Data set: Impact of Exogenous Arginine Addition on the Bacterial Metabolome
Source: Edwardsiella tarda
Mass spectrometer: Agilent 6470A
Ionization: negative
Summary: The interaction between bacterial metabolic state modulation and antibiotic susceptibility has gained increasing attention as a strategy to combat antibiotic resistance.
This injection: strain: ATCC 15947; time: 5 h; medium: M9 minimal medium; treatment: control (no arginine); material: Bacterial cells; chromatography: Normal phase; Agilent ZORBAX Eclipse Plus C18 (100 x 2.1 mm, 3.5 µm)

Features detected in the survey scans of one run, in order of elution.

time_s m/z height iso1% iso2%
320 687.2968 1.1e6 - -
320 447.0572 8.9e5 - -
320 580.2262 8.0e5 - -
320 682.3060 7.1e5 47 -
320 751.5743 7.1e5 - -
320 723.2970 7.1e5 - -
320 827.4163 6.7e5 51 -
320 823.9136 5.9e5 73 -
321 650.3161 2.3e6 30 20
321 176.9971 2.2e6 - -
321 498.0159 1.6e6 - -
321 452.0103 1.6e6 - -
321 535.0748 1.2e6 - -
321 799.2086 1.2e6 - -
321 134.8934 1.1e6 - -
321 489.0684 9.4e5 - -
321 557.0565 8.7e5 - -
321 821.1906 7.4e5 - -
321 549.2679 7.2e5 - -
321 774.3633 7.1e5 - -
321 587.0465 7.0e5 - -
321 519.9983 6.8e5 - -
321 238.9996 6.2e5 - -
321 459.0542 5.9e5 - -
321 435.2513 5.1e6 - -
321 408.1770 1.9e6 19 -
321 609.2532 1.6e6 28 -
321 421.2358 1.5e6 24 -
321 721.2787 1.4e6 26 -
321 499.0243 1.1e6 - -
321 629.3516 9.3e5 - -
321 222.9829 8.8e5 - -
321 479.2144 7.3e5 - -
321 843.4243 7.3e5 - -
321 422.1930 6.5e5 - -
322 134.0461 3.5e6 - -
322 207.0294 1.1e6 - -
322 425.1428 9.4e5 - -
322 609.2239 9.0e5 72 -
322 624.4095 8.8e5 - -
